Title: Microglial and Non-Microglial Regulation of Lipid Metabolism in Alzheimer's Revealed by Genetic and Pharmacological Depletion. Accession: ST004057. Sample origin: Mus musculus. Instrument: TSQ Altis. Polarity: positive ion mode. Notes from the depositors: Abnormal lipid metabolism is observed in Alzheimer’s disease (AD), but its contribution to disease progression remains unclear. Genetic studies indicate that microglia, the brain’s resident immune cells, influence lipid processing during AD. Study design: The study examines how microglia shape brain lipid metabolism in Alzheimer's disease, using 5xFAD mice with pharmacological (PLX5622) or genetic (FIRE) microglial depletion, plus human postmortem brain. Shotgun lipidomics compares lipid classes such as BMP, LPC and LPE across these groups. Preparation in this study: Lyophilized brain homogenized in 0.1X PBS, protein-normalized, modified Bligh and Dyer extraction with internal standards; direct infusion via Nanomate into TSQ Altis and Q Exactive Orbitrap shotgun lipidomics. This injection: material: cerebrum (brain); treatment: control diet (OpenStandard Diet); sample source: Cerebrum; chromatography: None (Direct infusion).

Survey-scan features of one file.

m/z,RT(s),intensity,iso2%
402.2,2,5.8e5,-
544.3,2,2.8e5,-
496.2,2,2.8e5,-
293.1,3,3.6e5,-
297.1,3,2.6e5,-
382.2,3,1.4e5,-
388.3,3,8.0e4,-
575.2,3,6.9e4,-
499.3,3,5.2e4,-
157.0,4,3.5e6,-
321.1,4,2.6e6,27
155.0,4,1.8e6,-
159.0,4,6.1e5,-
295.1,4,4.8e5,-
191.0,4,4.0e5,-
160.9,4,3.7e5,-
532.3,4,2.5e5,-
206.0,4,1.9e5,-
154.0,4,1.1e5,-
594.4,4,9.0e4,-
440.0,4,2.6e4,-
355.9,4,1.9e4,-
364.1,5,2.4e5,-
417.7,5,5.3e4,-
546.5,5,5.2e4,-
462.3,5,4.5e4,-
368.2,5,4.4e4,-
278.1,5,3.2e4,-
574.5,5,2.9e4,-
437.2,5,2.0e5,-
518.3,5,1.3e5,-
423.1,5,9.4e4,-
528.4,5,7.5e4,-
242.1,5,7.1e4,-
236.1,5,6.0e4,-
539.3,5,3.7e4,-
541.9,5,3.6e4,-
507.9,5,1.8e4,-
209.0,6,8.7e5,-
207.0,6,7.5e5,-
561.4,6,1.0e5,-
425.4,6,6.9e4,-
481.1,6,5.3e4,-
508.4,6,5.1e4,-
442.1,6,4.2e4,-
542.9,6,2.5e4,-
536.9,6,2.5e4,-
399.2,7,1.1e5,-
512.3,7,9.7e4,-
432.2,7,5.7e4,-
487.3,7,5.2e4,-
488.1,7,4.8e4,-
486.5,7,3.5e4,-
476.8,7,2.4e4,-
527.8,7,1.2e4,-
395.1,8,1.0e5,-
579.5,8,6.3e4,-
203.0,8,6.3e4,-
504.2,8,5.4e4,-
597.9,8,2.5e4,-
452.7,8,1.5e4,-
313.8,8,9.7e3,-
589.9,9,1.1e5,-
472.3,9,5.9e4,-
298.1,9,5.9e4,-
415.9,9,4.4e4,-
584.9,9,4.1e4,-
572.8,9,3.5e4,-
461.1,9,2.7e4,-
174.0,10,8.7e5,-
328.1,10,1.6e5,-
595.3,10,1.0e5,-
336.1,10,7.8e4,-
396.1,10,4.8e4,-
231.0,10,4.4e4,-
534.4,10,4.2e4,-
401.6,10,3.9e4,-
594.4,10,3.7e4,-
533.5,10,2.9e4,-
495.5,10,2.5e4,-
452.1,10,2.3e4,-
292.0,10,2.0e4,-
492.2,10,1.9e4,-
513.5,10,1.5e4,-
172.0,11,6.3e4,-
482.2,11,2.4e4,-
154.0,11,1.2e4,-
219.5,12,2.1e4,-
505.6,12,1.8e4,-
253.7,12,1.4e4,-
489.7,12,8.6e3,-
501.3,13,5.6e4,-
556.6,13,2.6e4,-
475.0,13,2.2e4,-
383.4,13,1.9e4,-
342.0,13,1.4e4,-
445.0,13,1.0e4,-
229.0,14,1.6e6,-
263.0,14,4.7e5,-
262.0,14,3.7e5,-
